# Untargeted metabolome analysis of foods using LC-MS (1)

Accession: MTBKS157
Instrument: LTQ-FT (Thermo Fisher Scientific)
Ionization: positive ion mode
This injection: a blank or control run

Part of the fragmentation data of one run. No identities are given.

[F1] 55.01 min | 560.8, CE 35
peaks = {207.1: 23, 238.4: 78, 242.1: 17, 310.3: 45, 377.4: 19, 513.4: 29, 519.9: 100, 537.7: 45, 542.6: 55, 561.1: 83}

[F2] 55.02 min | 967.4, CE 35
peaks = {371.0: 95, 671.5: 100}

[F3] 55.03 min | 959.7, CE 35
peaks = {889.9: 40, 906.1: 100}

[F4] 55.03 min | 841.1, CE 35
peaks = {263.1: 13, 557.1: 30, 667.5: 46, 804.0: 11, 806.5: 88, 823.8: 100}

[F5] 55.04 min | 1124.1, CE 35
peaks = {751.7: 68, 925.7: 28, 947.7: 37, 1105.8: 100}

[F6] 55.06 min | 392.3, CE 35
peaks = {149.0: 100, 167.0: 25, 168.0: 39, 181.2: 9, 210.7: 11, 229.0: 9, 243.8: 12, 251.3: 8, 254.5: 5, 261.1: 18, 261.9: 34, 279.0: 26, 279.9: 25, 295.2: 12, 307.3: 12, 311.2: 11, 321.3: 5, 325.2: 7, 346.2: 25, 356.6: 9, 374.8: 46}

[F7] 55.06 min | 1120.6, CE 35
peaks = {1027.5: 100}

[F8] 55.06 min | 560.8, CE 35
peaks = {524.1: 31, 531.4: 100, 542.0: 55}

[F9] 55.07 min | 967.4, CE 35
peaks = {339.1: 100}

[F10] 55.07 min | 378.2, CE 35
peaks = {117.2: 5, 130.0: 15, 185.3: 27, 211.4: 5, 216.6: 9, 225.5: 17, 237.1: 10, 278.0: 7, 281.1: 18, 289.1: 22, 289.8: 6, 291.8: 12, 315.4: 32, 324.4: 8, 329.3: 10, 336.8: 16, 341.6: 31, 343.2: 47, 357.2: 26, 361.0: 100, 369.9: 11}

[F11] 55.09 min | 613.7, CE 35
peaks = {282.5: 80, 360.5: 100, 411.5: 45, 439.2: 45, 453.8: 42, 455.1: 61, 457.0: 46, 550.1: 47, 568.0: 55, 577.1: 98, 578.4: 82, 595.1: 52}

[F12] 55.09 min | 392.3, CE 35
peaks = {131.2: 54, 147.1: 24, 148.8: 27, 150.1: 34, 151.0: 69, 167.0: 41, 244.7: 32, 266.7: 29, 269.1: 40, 273.9: 31, 275.3: 23, 279.2: 32, 280.0: 100, 293.3: 23, 297.1: 39, 323.3: 28, 334.2: 29, 346.2: 43, 349.2: 35, 356.5: 39, 373.9: 34, 375.0: 92}
